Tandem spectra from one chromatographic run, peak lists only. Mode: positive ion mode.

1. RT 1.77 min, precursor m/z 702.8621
90.977|109
158.964|174
226.951|1000
294.938|52
362.925|151
430.913|37

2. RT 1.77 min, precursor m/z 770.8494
90.977|122
158.964|174
226.951|1000
294.938|61
362.925|252
430.913|106

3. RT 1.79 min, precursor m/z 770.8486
158.964|128
226.951|1000
294.938|84
362.925|416
430.913|260
498.901|30

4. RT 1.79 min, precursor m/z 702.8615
90.977|91
158.964|153
226.951|1000
294.939|62
362.925|188
430.913|47

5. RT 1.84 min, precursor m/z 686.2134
374.108|48
392.119|255
554.172|1000
686.213|342

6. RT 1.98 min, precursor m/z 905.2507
109.851|32
160.109|29
175.948|29
203.052|235
215.031|157
233.042|225
274.298|35
279.045|31
395.093|302
441.100|113
455.116|372
473.125|1000
745.740|64
855.487|33

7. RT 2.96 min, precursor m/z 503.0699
68.019|34
243.017|50
262.984|44
277.001|97
280.995|59
295.012|1000
313.023|721
331.033|82
337.023|500
355.032|491
437.771|48
457.065|52
475.077|88
503.069|97

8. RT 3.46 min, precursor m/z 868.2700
119.049|60
123.044|22
147.044|580
149.060|22
165.054|308
175.039|670
193.049|1000
235.060|313
253.070|164
257.065|67
747.018|20

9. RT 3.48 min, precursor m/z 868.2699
110.923|21
119.049|35
147.044|409
165.054|286
175.039|519
193.049|1000
210.954|22
235.059|342
239.054|25
253.070|127
257.065|59
572.836|24
722.247|23
737.148|24
780.669|25

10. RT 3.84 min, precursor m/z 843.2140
206.093|36
309.247|37
374.716|38
390.697|35
409.110|43
410.392|47
425.103|150
441.100|102
487.075|43
487.281|40
649.134|85
681.160|124
746.736|46
843.214|1000

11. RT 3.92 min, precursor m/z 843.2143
63.964|28
107.000|41
188.124|38
238.079|32
238.215|39
238.253|33
256.867|32
279.048|54
288.790|30
330.867|34
394.458|34
425.107|111
441.107|63
649.136|83
675.309|43
681.166|123
843.215|1000

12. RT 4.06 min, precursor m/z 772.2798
235.074|66
263.070|118
265.086|80
295.096|1000
312.122|713

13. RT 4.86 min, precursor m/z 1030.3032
83.067|21
139.038|111
145.028|35
151.038|30
177.054|1000
179.033|66
189.018|30
193.050|76
195.065|27
207.028|92
221.044|98
239.054|156
257.063|119
289.728|22
339.107|251
353.121|40
477.104|41
495.110|169
513.123|107
930.991|27
1022.054|28

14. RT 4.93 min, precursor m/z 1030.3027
97.029|38
127.039|30
139.039|91
145.028|54
151.039|43
155.033|30
165.053|37
177.054|1000
179.033|100
193.050|99
207.028|145
221.043|130
225.041|36
239.054|192
257.065|197
339.107|254
396.185|30
477.102|42
495.114|217
513.121|168
657.163|49
941.927|30

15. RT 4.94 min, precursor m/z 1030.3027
139.039|145
142.965|49
145.029|58
151.040|70
177.054|1000
179.034|82
193.049|109
207.028|104
221.044|154
223.240|51
239.055|230
257.065|252
306.816|54
339.106|252
346.688|48
373.760|52
379.710|52
495.111|262
513.123|224
735.042|50
745.610|78
828.059|66

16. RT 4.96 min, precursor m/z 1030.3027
139.038|226
144.163|53
145.028|54
151.039|55
161.024|81
165.055|52
177.054|1000
179.034|127
193.050|138
207.029|215
207.236|51
221.045|167
225.040|62
228.039|57
239.054|237
257.065|222
339.106|104
477.101|60
495.113|278
513.124|200
590.253|57
745.548|125

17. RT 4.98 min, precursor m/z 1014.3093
94.015|26
163.038|74
177.054|1000
179.035|35
191.034|55
205.049|473
223.059|185
223.243|30
239.055|59
257.065|125
318.251|26
331.176|30
339.106|283
439.520|29
461.107|33
487.083|39
518.610|35
616.607|32
651.095|31
684.059|27
769.618|27
832.555|30

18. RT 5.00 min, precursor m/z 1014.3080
154.197|39
163.039|63
177.054|1000
191.033|77
205.049|529
223.060|179
239.053|56
257.066|116
274.075|54
339.105|319
415.668|48
461.108|67
729.498|50

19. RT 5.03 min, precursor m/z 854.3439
123.117|68
151.039|521
177.053|54
195.065|84
196.072|58
289.043|51
291.151|40
327.085|290
345.096|1000
427.359|48
489.142|55
507.150|134
745.634|68
761.145|45

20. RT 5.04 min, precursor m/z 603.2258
80.907|20
100.939|22
165.092|21
185.115|182
213.109|112
271.113|31
279.046|31
331.261|26
374.914|22
409.145|74
423.159|31
441.100|115
441.172|182
477.193|29
603.223|1000

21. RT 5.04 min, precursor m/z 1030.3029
139.039|229
145.028|87
151.039|113
177.054|1000
179.034|230
189.018|68
193.049|145
207.029|248
211.060|78
221.044|207
225.039|131
239.054|410
257.065|318
267.049|77
312.172|68
339.104|71
462.183|74
477.101|109
495.112|395
513.124|462
657.162|108
935.612|65

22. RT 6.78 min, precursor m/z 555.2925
56.058|47
57.071|100
60.980|55
81.071|76
83.086|73
85.102|76
95.086|77
98.985|95
109.102|82
155.010|1000
165.968|90
239.238|137
302.936|67
313.273|591
337.669|122
401.290|90
476.398|77
499.867|67
547.502|65

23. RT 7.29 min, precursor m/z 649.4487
59.050|43
97.947|34
131.106|128
177.088|1000
193.119|418
207.098|569
223.130|922
223.150|75
253.140|682
269.171|75
283.152|43
299.183|69
308.937|41
369.226|75
567.532|42
649.447|306

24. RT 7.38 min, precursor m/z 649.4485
59.050|42
177.088|1000
193.119|346
207.099|493
223.130|792
251.125|39
253.140|422
269.171|67
297.165|39
369.224|85
649.445|352

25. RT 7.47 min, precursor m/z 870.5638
326.728|8
459.219|39
460.225|28
492.252|17
516.252|22
519.238|117
520.245|87
531.237|113
533.254|46
548.280|50
560.240|10
577.242|11
585.454|11
591.258|105
592.266|241
593.272|30
596.735|11
745.629|17
757.429|10
838.534|31
845.795|10
870.562|1000

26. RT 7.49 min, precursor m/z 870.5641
459.218|32
460.225|22
492.248|19
503.239|10
505.221|14
516.250|14
519.238|134
520.246|73
531.238|118
532.242|14
533.254|51
547.508|8
548.277|65
559.233|10
560.239|19
591.258|116
592.266|286
593.273|41
745.703|20
761.305|8
838.532|33
870.563|1000

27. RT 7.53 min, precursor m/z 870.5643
240.272|5
373.879|6
413.133|6
459.216|35
460.224|21
492.249|26
505.220|11
516.250|15
519.237|127
520.246|98
531.238|107
532.245|9
533.255|63
538.206|7
548.277|52
560.241|12
591.259|111
592.266|222
593.273|34
594.276|11
838.544|28
870.563|1000

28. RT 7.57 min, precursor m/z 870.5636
184.072|8
459.216|31
460.224|23
492.252|30
503.242|8
505.223|6
516.248|17
519.238|125
520.246|76
531.238|128
532.246|13
533.253|73
534.256|8
548.275|64
560.240|15
591.259|128
592.266|269
593.273|38
594.280|12
838.539|30
855.547|7
870.562|1000

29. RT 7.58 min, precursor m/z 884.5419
473.198|37
474.204|31
517.223|17
530.229|25
533.217|172
534.224|101
545.218|291
546.227|23
547.234|142
548.234|60
562.256|72
573.214|20
574.220|41
605.238|362
606.245|283
607.250|117
608.256|84
745.581|23
824.518|17
852.521|71
856.546|20
884.543|1000

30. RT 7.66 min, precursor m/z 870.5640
184.072|6
459.216|34
460.225|22
492.251|25
503.243|9
505.221|9
516.250|12
519.238|117
520.245|73
531.238|121
532.245|7
533.253|63
534.256|6
548.278|49
560.241|17
591.259|121
592.266|278
593.273|60
594.276|19
746.942|7
838.540|26
870.563|1000

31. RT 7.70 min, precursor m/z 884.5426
473.197|22
474.204|30
500.216|15
506.230|23
517.223|30
530.230|23
533.217|174
534.225|87
545.217|333
546.223|24
547.233|126
548.236|67
562.257|61
573.211|18
574.220|49
605.238|338
606.245|272
607.253|127
608.258|101
852.514|68
856.544|18
884.541|1000

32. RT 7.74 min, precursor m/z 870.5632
459.216|29
460.221|22
492.251|24
505.224|10
516.253|17
519.237|105
520.246|75
531.238|111
532.243|12
533.253|66
534.260|7
548.276|56
560.239|21
591.259|123
592.265|267
593.273|66
594.281|18
810.524|6
838.535|22
870.562|1000

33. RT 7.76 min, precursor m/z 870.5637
184.072|6
459.217|32
460.224|25
491.239|9
492.250|24
505.224|6
516.248|11
519.237|108
520.246|68
531.238|116
532.244|11
533.253|72
534.258|11
548.279|47
560.238|17
591.259|132
592.266|284
593.274|77
594.280|25
746.919|6
838.542|31
870.562|1000

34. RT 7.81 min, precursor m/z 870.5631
459.217|33
460.225|22
492.251|24
503.241|9
505.223|9
516.252|13
519.238|109
520.245|84
531.238|120
532.242|12
533.253|70
534.255|8
548.277|53
560.240|20
577.244|8
591.259|117
592.266|270
593.274|70
594.272|16
745.581|9
838.536|28
870.562|1000

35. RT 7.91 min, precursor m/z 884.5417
473.195|29
474.203|43
506.235|24
517.220|36
530.230|24
533.217|199
534.225|104
545.217|374
546.225|32
547.233|147
548.237|69
562.256|68
573.210|16
574.219|39
605.238|365
606.245|308
607.254|111
608.257|82
745.621|13
852.516|65
856.545|13
884.541|1000

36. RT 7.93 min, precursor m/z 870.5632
459.216|37
460.225|24
492.252|26
503.241|8
505.221|10
516.249|14
519.238|120
520.245|75
531.238|111
532.246|10
533.253|65
534.257|8
548.277|55
560.241|18
591.259|111
592.266|271
593.274|58
594.279|18
838.536|31
855.536|6
870.562|1000

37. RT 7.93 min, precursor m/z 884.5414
473.195|34
474.204|39
506.232|31
517.221|37
530.230|32
533.217|182
534.224|88
545.217|391
546.221|33
547.232|164
548.234|63
562.255|73
573.210|17
574.220|37
579.259|16
605.238|384
606.245|312
607.252|124
608.257|102
852.514|64
856.546|25
884.541|1000

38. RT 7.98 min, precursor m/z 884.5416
473.195|33
474.205|30
502.236|9
506.231|25
517.219|28
530.234|24
533.218|184
534.224|95
545.217|324
546.219|24
547.233|127
548.238|44
562.256|67
573.211|15
574.220|27
605.238|341
606.245|267
607.254|95
608.256|61
852.514|63
856.533|9
884.542|1000

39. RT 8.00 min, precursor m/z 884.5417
473.194|29
474.203|38
506.230|20
517.224|32
530.231|27
533.217|173
534.224|85
545.217|334
546.223|20
547.233|156
548.236|57
562.256|65
573.210|27
574.217|37
579.260|11
605.238|345
606.245|290
607.254|113
608.255|88
852.518|68
856.536|13
884.542|1000

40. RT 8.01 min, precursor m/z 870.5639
459.217|35
460.224|24
492.252|28
503.242|6
505.219|12
516.249|13
519.238|115
520.245|80
531.238|113
532.243|9
533.254|64
548.278|59
559.232|6
560.241|16
591.259|111
592.266|269
593.274|47
594.277|14
838.536|31
870.563|1000

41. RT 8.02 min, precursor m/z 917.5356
517.224|101
532.165|25
535.231|54
551.224|95
552.232|142
561.212|129
579.218|173
589.204|47
595.255|111
607.226|71
611.245|83
620.222|71
621.233|434
638.238|107
639.242|1000
745.568|22
857.519|22
884.533|26
885.546|75
889.538|42
899.531|277

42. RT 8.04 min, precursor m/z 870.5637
459.217|32
460.226|21
492.252|24
503.243|6
505.217|9
516.252|13
519.238|114
520.245|77
531.238|109
532.245|11
533.253|62
534.256|7
548.277|54
560.240|18
577.244|6
591.259|112
592.266|259
593.274|52
594.277|15
838.538|28
870.562|1000

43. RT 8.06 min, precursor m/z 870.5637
459.217|37
460.224|25
491.243|6
492.251|28
503.242|10
505.220|8
516.250|12
519.238|124
520.245|84
531.238|116
532.246|13
533.253|72
534.258|8
548.277|60
560.237|18
591.259|120
592.266|293
593.274|63
594.278|16
838.541|32
870.562|1000

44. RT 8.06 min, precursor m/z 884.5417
473.195|39
474.205|45
506.227|35
517.225|39
530.229|31
533.217|201
534.224|89
545.217|410
546.221|30
547.233|173
548.237|49
562.255|77
573.210|17
574.220|49
579.256|12
605.238|399
606.245|296
607.253|127
608.257|91
852.514|91
856.542|17
884.542|1000

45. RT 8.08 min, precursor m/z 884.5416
473.197|32
474.203|30
506.228|21
517.222|26
530.231|30
533.217|176
534.224|86
545.217|330
546.225|28
547.232|151
548.235|63
562.255|57
573.213|22
574.220|43
579.258|12
605.238|347
606.245|289
607.253|104
608.256|79
852.515|74
856.538|14
884.541|1000

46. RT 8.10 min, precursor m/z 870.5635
459.217|37
460.224|22
492.250|28
505.222|10
516.251|15
519.238|122
520.245|82
531.238|128
532.247|11
533.253|66
534.257|7
548.277|60
560.240|16
591.259|120
592.266|287
593.274|63
594.277|18
838.537|28
870.562|1000

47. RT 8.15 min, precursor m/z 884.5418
473.196|23
474.204|30
506.231|26
517.221|23
530.232|25
533.216|159
534.225|77
545.217|320
546.222|26
547.233|135
548.237|61
562.256|51
574.217|31
579.259|11
580.264|10
605.238|341
606.245|287
607.252|111
608.259|80
852.517|70
856.537|15
884.541|1000

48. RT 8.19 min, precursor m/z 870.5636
459.216|34
460.225|21
492.251|22
503.240|5
505.218|9
516.249|12
519.238|105
520.246|75
531.238|103
532.242|11
533.253|67
534.264|8
548.277|58
560.241|18
591.259|111
592.265|263
593.274|63
594.280|17
838.539|25
855.548|5
870.562|1000

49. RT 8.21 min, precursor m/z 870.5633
459.217|35
460.225|23
492.251|26
503.242|7
505.220|8
516.251|13
519.238|115
520.246|81
531.238|117
532.244|9
533.253|67
534.257|7
548.276|56
560.238|17
577.242|6
591.259|110
592.266|257
593.274|57
594.277|16
838.538|25
870.562|1000

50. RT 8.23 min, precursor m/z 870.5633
459.217|34
460.224|28
492.251|27
503.243|9
505.221|10
516.249|12
519.238|126
520.246|84
531.238|134
532.244|13
533.253|74
534.256|9
548.277|62
560.242|19
591.259|120
592.266|276
593.274|66
594.277|17
838.538|33
870.562|1000

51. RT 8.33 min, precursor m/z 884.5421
473.196|40
474.202|37
506.232|14
517.222|24
530.231|20
533.217|182
534.224|90
545.217|321
546.220|23
547.233|162
548.237|58
562.258|77
573.210|22
574.218|38
577.243|16
605.238|367
606.245|312
607.254|111
608.258|96
746.920|23
852.517|71
884.541|1000

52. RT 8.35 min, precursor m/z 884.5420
473.197|38
474.205|27
506.229|19
517.223|16
530.228|31
533.217|166
534.224|76
545.217|336
546.221|21
547.232|141
548.237|60
562.256|63
573.215|15
574.219|30
580.261|10
605.238|314
606.245|271
607.252|98
608.258|71
852.522|69
856.543|21
884.541|1000

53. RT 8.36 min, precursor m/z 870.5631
459.217|30
460.225|24
492.250|27
503.243|6
505.223|10
516.250|13
519.238|104
520.246|69
531.238|109
532.246|11
533.253|67
534.258|8
548.277|56
559.234|6
560.239|14
591.259|118
592.266|266
593.274|58
594.278|21
838.537|26
870.562|1000

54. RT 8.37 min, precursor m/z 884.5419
473.196|26
474.201|30
506.227|23
517.222|26
530.228|36
533.217|169
534.224|79
545.217|344
546.221|21
547.233|143
548.236|62
562.256|63
573.212|16
574.221|40
579.257|20
605.238|346
606.245|287
607.253|112
608.258|97
852.516|79
856.542|14
884.541|1000

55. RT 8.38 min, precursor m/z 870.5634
459.218|31
460.224|18
492.251|18
503.241|6
505.219|10
516.250|9
519.238|110
520.245|72
531.238|106
532.244|11
533.253|65
534.258|6
548.277|48
560.240|15
577.245|6
591.259|112
592.266|263
593.274|63
594.277|23
838.538|28
870.562|1000

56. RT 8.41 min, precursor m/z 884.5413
473.195|38
474.203|37
500.219|14
506.229|24
517.222|31
530.234|30
533.217|179
534.224|88
545.217|329
546.220|23
547.232|144
548.235|63
562.256|77
573.210|15
574.220|39
605.238|353
606.245|277
607.252|92
608.257|87
852.513|70
856.544|17
884.541|1000

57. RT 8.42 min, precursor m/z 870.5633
459.217|35
460.221|20
492.251|29
503.242|10
505.222|10
516.250|15
519.238|111
520.246|76
531.238|114
532.244|16
533.253|75
534.258|10
548.277|50
560.240|18
577.242|6
591.259|122
592.266|284
593.273|74
593.362|6
594.279|24
838.539|32
870.562|1000

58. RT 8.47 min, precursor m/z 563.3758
50.078|36
94.955|39
107.117|49
146.857|54
174.973|46
177.088|1000
193.119|124
200.059|48
200.945|43
207.098|941
223.130|469
253.140|551
283.150|206
299.182|66
329.193|177
369.223|83
471.157|74
557.493|52

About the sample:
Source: Pentas
Instrument: Orbitrap Fusion
This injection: material: stem; setting: botanical garden, adult live plants
Dataset: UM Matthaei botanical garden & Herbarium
